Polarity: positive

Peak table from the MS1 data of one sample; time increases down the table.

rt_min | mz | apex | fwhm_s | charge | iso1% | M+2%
12.54 | 131.531 | 3.0e0 | 4 | - | - | -
12.55 | 241.887 | 2.0e1 | 3 | - | - | -
12.55 | 100.016 | 1.1e1 | 3 | - | - | -
12.55 | 108.970 | 4.1e0 | 5 | - | - | -
12.55 | 111.849 | 1.4e0 | 5 | - | - | -
12.56 | 517.372 | 1.3e1 | 5 | - | - | -
12.56 | 117.963 | 1.2e1 | 6 | - | - | -
12.56 | 105.970 | 2.0e0 | 5 | - | - | -
12.57 | 522.365 | 3.3e1 | 8 | - | - | -
12.57 | 113.517 | 4.1e0 | 4 | - | - | -
12.57 | 102.033 | 9.1e0 | 2 | - | - | -
12.57 | 114.020 | 6.1e0 | 9 | - | - | -
12.57 | 142.960 | 6.1e0 | 5 | - | - | -
12.58 | 205.093 | 8.1e0 | 3 | - | - | -
12.58 | 109.018 | 4.1e0 | 6 | - | - | -
12.59 | 110.944 | 2.0e0 | 3 | - | - | -
12.60 | 468.392 | 1.5e1 | 3 | - | - | -
12.60 | 111.981 | 1.3e1 | 10 | - | - | -
12.60 | 100.958 | 5.1e0 | 6 | - | - | -
12.60 | 167.988 | 4.1e0 | 4 | - | - | -
12.61 | 556.447 | 7.2e0 | 6 | - | - | -
12.62 | 110.020 | 3.5e1 | 42 | - | - | -
12.62 | 112.519 | 2.7e1 | 29 | - | - | -
12.62 | 182.967 | 2.3e1 | 5 | - | - | -
12.63 | 149.025 | 2.6e1 | 19 | - | - | -
12.63 | 130.969 | 1.1e1 | 4 | - | - | -
12.63 | 245.884 | 9.1e0 | 5 | - | - | -
12.63 | 185.994 | 4.1e0 | 6 | - | - | -
12.63 | 231.951 | 3.0e0 | 5 | - | - | -
12.63 | 307.857 | 2.0e0 | 4 | - | - | -
12.64 | 115.967 | 3.5e1 | 26 | - | - | -
12.64 | 110.974 | 5.1e0 | 8 | - | - | -
12.65 | 163.990 | 5.1e0 | 7 | - | - | -
12.65 | 102.508 | 5.1e0 | 4 | - | - | -
12.67 | 223.997 | 1.5e1 | 5 | - | - | -
12.67 | 125.970 | 1.0e1 | 3 | - | - | -
12.67 | 224.996 | 3.0e0 | 3 | - | - | -
12.68 | 438.392 | 4.1e0 | 7 | - | - | -
12.68 | 142.998 | 1.2e1 | 3 | - | - | -
12.68 | 102.089 | 4.1e0 | 3 | - | - | -
